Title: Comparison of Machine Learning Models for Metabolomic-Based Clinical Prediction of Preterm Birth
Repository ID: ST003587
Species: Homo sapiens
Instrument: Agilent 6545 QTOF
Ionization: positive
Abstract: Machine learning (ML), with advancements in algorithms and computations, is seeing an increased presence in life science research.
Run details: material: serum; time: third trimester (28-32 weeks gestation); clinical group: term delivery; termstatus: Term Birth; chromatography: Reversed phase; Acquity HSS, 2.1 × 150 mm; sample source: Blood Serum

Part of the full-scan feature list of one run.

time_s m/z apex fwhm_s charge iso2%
379 275.124 9.4e2 15 - -
379 291.119 2.0e3 4 1 -
379 105.033 1.7e3 3 - -
379 565.317 1.1e3 8 - -
380 255.120 5.3e3 3 1 -
380 223.093 2.4e3 4 - -
380 285.166 1.5e3 4 - -
380 341.156 1.4e3 4 - -
380 227.126 9.9e2 14 - -
380 133.064 8.1e2 4 - -
380 339.176 2.6e3 4 1 -
380 247.093 1.3e3 4 - -
380 303.083 1.1e3 4 - -
380 149.060 9.9e2 4 - -
380 217.081 9.7e2 5 - -
380 127.112 9.3e2 4 - -
380 179.104 8.7e2 5 - -
380 326.981 7.5e2 4 - -
381 247.129 2.0e3 5 1 -
381 126.549 1.0e3 3 - -
381 353.202 1.9e3 8 2 -
381 499.249 1.4e3 4 1 -
381 363.215 1.1e3 4 - -
381 683.416 2.1e3 8 1 -
381 155.106 9.2e2 4 - -
382 231.097 1.1e3 11 - -
382 215.104 1.0e3 3 - -
383 222.146 3.2e3 9 - -
383 609.343 9.3e2 9 1 -
383 169.122 7.9e2 15 - -
383 212.164 1.6e3 3 - -
383 299.145 2.1e3 4 1 -
383 279.156 2.0e3 20 - -
383 235.094 1.9e3 4 - -
383 230.174 1.4e3 3 - -
383 197.115 8.6e2 4 - -
384 130.065 9.3e2 3 - -
384 375.216 2.3e3 9 2 -
385 190.086 1.1e3 4 - -
385 727.442 9.8e2 9 - -
386 367.267 7.7e2 8 - -
386 104.038 1.4e3 15 - -
386 252.123 1.1e3 4 - -
386 242.247 9.6e2 5 - -
386 134.096 5.5e3 3 1 -
386 293.194 9.3e2 7 - -
387 293.135 2.1e3 5 1 -
387 151.111 1.2e3 17 - -
387 238.143 9.3e2 5 - -
387 323.145 8.0e2 13 - -
387 369.150 7.6e2 6 - -
387 243.156 5.3e3 3 1 -
387 122.096 2.6e3 5 - -
387 397.229 2.1e3 9 2 -
387 329.156 1.1e3 8 - -
387 195.099 8.8e2 8 - -
387 653.369 7.7e2 9 - -
387 107.085 1.1e3 15 - -
388 123.044 1.0e3 4 - -
388 105.033 9.7e2 3 - -
388 268.224 3.3e3 3 1 -
388 248.127 1.0e3 3 - -
388 250.141 3.1e3 4 - -
388 433.275 2.6e3 9 - -
388 419.242 1.8e3 8 1 -
388 228.159 8.7e2 4 - -
388 341.192 7.5e2 4 - -
389 340.208 2.5e3 3 1 -
389 241.104 1.3e3 5 - -
389 367.135 3.8e3 3 - -
389 202.216 1.1e3 3 - -
390 244.262 1.4e3 4 - -
390 329.135 7.7e2 4 - -
390 314.231 1.0e3 6 - -
390 133.101 9.9e2 17 - -
390 398.077 8.2e2 4 - -
390 376.095 7.5e2 4 - -
391 124.551 8.7e2 15 - -
391 339.176 4.6e3 5 1 -
391 214.143 1.8e3 3 - -
391 216.195 1.5e3 3 - -
391 477.302 4.1e3 8 1 -
391 302.031 8.4e2 3 - -
392 219.174 2.1e3 4 1 -
392 251.161 1.5e3 8 - -
392 441.255 1.4e3 7 2 -
392 157.122 1.4e3 3 - -
393 219.097 1.4e3 5 - -
393 403.229 9.4e2 9 - -
393 139.111 8.4e2 3 - -
393 237.145 3.4e3 12 - -
394 521.328 5.3e3 9 1 -
394 178.099 1.2e3 4 - -
394 291.119 1.9e3 4 - -
394 280.187 9.7e2 6 - -
394 235.093 8.0e2 4 - -
395 262.237 1.3e3 3 - -
395 463.268 1.0e3 9 2 -
395 485.281 7.5e2 8 - -
395 205.122 4.8e3 3 1 -
395 121.089 3.4e3 4 - -
395 278.137 8.0e2 5 - -
396 277.176 1.2e3 4 - -
396 263.124 3.2e3 7 1 -
396 267.120 3.2e3 4 1 -
396 236.161 9.7e2 4 - -
397 387.233 1.0e3 6 - -
397 565.354 6.0e3 8 1 5
397 243.158 1.5e3 4 - -
397 261.169 1.5e3 3 - -
397 287.182 2.2e3 4 1 -
397 171.138 1.7e3 3 - -
397 170.575 8.8e2 4 - -
398 331.207 3.4e3 6 1 -
398 305.134 1.3e3 7 - -
398 214.143 1.7e3 3 - -
399 278.171 2.1e3 4 - -
399 269.114 2.6e3 3 1 -
399 369.141 9.9e2 4 - -
399 285.129 9.0e2 5 - -
400 609.380 5.4e3 8 1 -
400 256.190 1.8e3 4 - -
400 281.135 1.7e3 5 1 -
400 241.176 1.3e3 4 - -
400 231.098 1.1e3 5 - -
401 311.145 1.1e3 16 - -
401 257.135 9.1e2 6 - -
401 653.406 4.4e3 9 1 -
401 315.263 8.4e2 3 - -
402 313.161 4.2e3 6 1 -
402 331.150 1.2e3 4 - -
402 285.166 1.3e3 9 - -
403 271.114 2.9e3 5 1 -
403 375.233 2.5e3 7 1 -
403 360.210 2.4e3 9 2 -
403 248.129 9.7e2 5 - -
404 697.432 2.8e3 8 1 -
405 321.166 9.7e2 7 - -
405 207.099 3.1e3 4 1 -
405 301.161 1.1e3 7 - -
405 208.133 1.1e3 6 - -
406 247.130 1.7e3 11 - -
406 406.218 1.3e3 9 - -
406 579.333 8.0e2 11 - -
406 382.224 3.1e3 9 2 -
406 269.171 1.3e3 5 - -
406 96.960 9.1e2 69 - -
406 242.247 7.9e2 5 - -
406 297.130 5.8e3 4 1 -
406 419.259 1.5e3 8 1 -
407 323.182 2.1e3 5 1 -
407 237.145 3.7e3 4 - -
407 404.237 3.1e3 9 2 -
407 261.109 2.2e3 4 1 -
407 158.153 1.3e3 4 - -
407 334.236 2.1e3 4 1 -
407 741.458 1.3e3 9 - -
408 237.109 2.3e3 9 - -
408 227.125 1.2e3 5 - -
408 244.262 1.1e3 4 - -
408 91.546 7.6e2 4 - -
408 123.080 1.2e3 18 - -
408 142.122 1.1e3 4 - -
408 112.059 1.1e3 4 - -
409 426.250 2.7e3 9 2 -
409 183.101 1.5e3 15 - -
409 178.122 1.2e3 4 - -
409 345.187 1.0e3 5 - -
409 142.976 1.0e3 74 - -
409 249.145 3.6e3 4 - -
409 267.120 2.1e3 9 1 -
409 329.191 1.4e3 9 - -
409 294.167 1.0e3 4 - -
409 210.147 1.0e3 6 - -
409 200.104 8.2e2 3 - -
410 217.081 2.5e3 4 - -
410 155.106 1.5e3 5 - -
410 211.064 8.0e2 3 - -
410 126.548 2.4e3 4 - -
410 234.109 1.2e3 3 - -
410 231.098 9.2e2 5 - -
410 212.128 9.1e2 3 - -
410 448.263 2.4e3 8 2 -
410 277.104 2.1e3 4 - -
411 205.120 1.5e3 7 - -
411 101.950 1.3e3 88 - -
411 292.189 1.3e3 5 1 -
411 177.089 9.1e2 5 - -
411 219.174 1.8e3 4 - -
411 271.189 1.6e3 4 - -
411 289.200 1.1e3 4 - -
411 164.077 1.4e3 4 - -
411 184.591 7.6e2 3 - -
412 470.276 1.9e3 8 2 -
412 277.140 2.6e3 6 1 -
412 492.289 1.4e3 8 - -
412 367.202 8.0e2 12 - -
413 242.175 5.4e3 3 1 -
413 369.141 1.3e3 4 - -
413 315.177 8.6e2 6 - -
414 337.124 1.9e3 4 1 -
414 492.790 8.0e2 7 - -
414 263.161 2.9e3 5 - -
414 389.213 1.4e3 8 2 -
414 349.161 1.1e3 6 - -
414 301.197 2.7e3 6 - -
415 238.145 2.0e3 4 - -
415 230.174 1.4e3 5 - -
415 262.141 1.4e3 3 - -
415 195.137 2.7e3 6 1 -
415 142.056 1.4e3 4 - -
415 411.227 8.8e2 9 - -
415 271.151 2.2e3 4 1 -
415 219.097 1.5e3 4 - -
415 153.091 1.4e3 4 - -
415 287.080 1.2e3 4 - -
415 202.120 8.6e2 4 - -
415 355.171 8.1e2 4 - -
415 473.234 7.6e2 4 - -
416 449.211 5.3e3 2 1 -
416 222.101 3.8e3 3 2 -
416 443.194 2.1e3 2 1 -
416 203.127 1.4e3 3 - -
416 180.138 8.4e2 3 - -
416 536.314 7.9e2 7 2 -
416 132.549 3.0e3 4 - -
416 125.096 2.7e3 4 - -
416 157.122 2.5e3 4 1 -
416 282.100 1.6e3 3 - -
416 112.036 1.5e3 4 - -
416 107.086 1.4e3 4 - -
416 302.043 1.1e3 4 - -
416 212.020 2.4e3 3 - -
416 135.080 2.1e3 4 - -
416 198.185 1.4e3 3 - -
416 194.120 9.1e2 10 - -
417 209.117 4.5e3 4 1 -
417 288.154 1.0e3 3 - -
417 514.302 9.4e2 8 - -
417 439.192 7.9e2 6 - -
417 251.161 5.3e3 12 - -
417 241.119 2.5e3 3 1 -
417 223.094 8.1e2 4 - -
417 339.176 1.9e3 5 1 -
417 433.239 1.2e3 8 2 -
417 91.054 9.4e2 4 - -
418 423.197 2.4e3 4 1 -
418 218.070 1.4e3 3 - -
418 195.065 2.1e3 4 1 -
418 138.024 9.2e2 4 - -
418 331.208 8.2e2 4 - -
418 137.523 5.9e3 4 - -
418 117.009 1.9e3 4 - -
418 279.017 1.6e3 3 - -
418 158.154 1.4e3 4 - -
419 279.038 2.4e3 4 - -
419 270.963 1.0e3 3 - -
419 283.114 7.9e2 5 - -
419 277.132 1.2e3 3 - -
419 268.965 1.0e3 3 - -
419 252.160 1.0e3 13 - -
419 316.247 9.7e2 4 - -
419 193.120 5.1e3 7 - -
420 263.133 1.6e3 4 - -
420 169.086 9.7e2 14 - -
420 161.552 7.6e2 4 - -
421 265.104 5.4e3 4 1 -
421 209.152 8.3e2 5 - -
421 91.007 7.5e2 60 - -
421 237.109 3.0e3 5 1 -
422 253.140 2.2e3 9 1 -
422 186.148 3.9e3 3 1 -
422 128.951 2.0e3 73 - -
422 186.956 1.1e3 52 - -
423 173.165 1.6e3 3 - -
423 337.197 1.4e3 4 1 -
423 483.255 2.5e3 4 1 -
424 233.114 3.3e3 9 1 -
424 535.343 1.7e3 10 - -
424 491.317 1.4e3 10 1 -
424 580.372 8.6e2 10 - -
424 265.140 2.2e3 13 1 -
424 119.086 1.3e3 4 - -
425 292.152 4.7e3 3 - -
425 236.161 4.3e3 8 1 -
425 245.113 1.3e3 4 - -
425 381.187 1.0e3 7 - -
425 221.114 3.2e3 5 1 -
425 579.369 2.7e3 10 - -
425 189.022 2.6e3 4 1 -
425 133.065 2.0e3 4 - -
425 151.075 1.4e3 4 - -
425 235.027 1.4e3 4 - -
425 291.017 1.2e3 4 - -
425 421.181 9.4e2 4 - -
425 236.065 9.0e2 5 - -
425 223.130 2.6e3 4 1 -
425 230.048 2.5e3 4 - -
425 191.163 1.1e3 3 - -
425 263.023 9.5e2 4 - -
425 291.119 7.9e2 6 - -
426 253.104 2.1e3 4 - -
426 195.039 8.7e2 3 - -
426 279.156 5.4e3 4 1 -
426 276.053 9.1e2 4 - -
426 315.177 5.9e3 4 1 -
426 623.396 3.0e3 9 1 -
426 211.094 7.9e2 5 - -
427 667.422 3.5e3 9 1 -
427 123.080 8.1e2 13 - -
427 291.155 1.7e3 7 - -
427 285.130 1.2e3 4 - -
427 711.448 2.1e3 9 1 -
428 327.176 1.3e3 4 - -
428 171.138 7.8e2 3 - -
428 367.218 2.3e3 9 2 -
428 389.232 3.0e3 7 2 -
428 91.504 1.3e3 49 - -
428 153.127 9.4e2 4 - -
429 341.192 5.9e3 5 1 6
429 411.244 3.4e3 9 - -
429 755.474 1.3e3 9 1 -
429 433.258 3.2e3 9 1 -
430 292.187 5.1e3 3 1 -
430 270.206 3.8e3 3 1 -
430 145.065 1.1e3 4 - -
430 117.069 8.2e2 4 - -
430 411.746 1.5e3 9 2 -
430 209.115 2.5e3 5 1 -
430 408.767 7.8e2 9 2 -
431 205.119 1.8e3 4 - -
431 433.759 1.5e3 10 - -
431 295.069 9.4e2 4 - -
431 292.210 8.8e2 3 - -
431 284.960 8.1e2 3 - -
431 376.126 8.0e2 4 - -
431 328.095 1.4e3 4 - -
431 430.780 7.9e2 10 2 -
431 286.957 7.8e2 3 - -
431 294.158 4.7e3 2 2 -
431 227.059 3.8e3 4 1 -
431 158.153 2.6e3 4 - -
431 587.308 2.4e3 2 1 -
431 320.182 2.0e3 4 - -
431 239.163 1.9e3 4 - -
431 171.101 1.7e3 3 - -
431 382.143 1.6e3 4 1 -
431 125.096 1.4e3 4 - -
431 329.102 1.1e3 4 - -
432 301.197 4.9e3 4 1 -
432 359.136 2.2e3 4 1 -
432 279.119 8.9e2 11 - -
432 169.594 8.3e2 3 - -
432 185.569 8.1e2 3 - -
432 455.271 2.9e3 9 1 -
432 373.218 2.4e3 6 - -
432 264.195 8.3e2 4 - -
432 321.166 1.3e3 10 - -
433 455.772 1.3e3 9 2 -
433 452.793 7.6e2 12 - -
433 499.297 2.0e3 10 2 -
433 324.213 8.3e2 4 - -
434 477.284 2.4e3 10 2 -
434 466.313 1.6e3 4 1 -
434 353.192 1.5e3 5 1 -
434 543.323 1.2e3 8 - -
434 252.635 9.5e2 2 - -
434 285.166 9.0e2 8 - -
434 181.085 7.6e2 4 - -
434 488.298 1.7e3 4 1 -
434 223.096 9.6e2 3 - -
434 474.805 8.2e2 9 - -
435 266.145 3.9e3 4 2 -
435 391.207 1.5e3 4 - -
435 313.160 9.6e2 4 - -
435 521.310 1.6e3 8 2 -
435 531.282 7.7e2 3 - -
435 309.166 5.8e3 3 1 -
435 375.219 1.3e3 3 2 -
435 565.338 8.0e2 11 - -
436 339.176 4.5e3 5 1 -
436 172.028 3.5e3 5 1 -
436 521.261 2.9e3 3 1 -
436 230.143 1.3e3 3 2 -
436 538.251 1.0e3 3 - -
436 371.097 9.8e2 4 - -
436 195.137 8.6e2 10 - -
436 318.074 7.6e2 4 - -
436 320.101 5.2e3 4 1 -
436 188.000 2.6e3 4 - -
436 255.114 1.8e3 4 - -
436 490.220 1.8e3 3 1 -
436 109.101 1.6e3 4 - -
436 217.120 1.1e3 5 - -
436 175.080 9.5e2 6 - -
436 190.001 9.2e2 5 - -
436 248.117 9.0e2 3 2 -
436 364.116 7.7e2 3 - -
436 112.990 7.6e2 5 - -
436 345.223 4.1e3 10 1 -
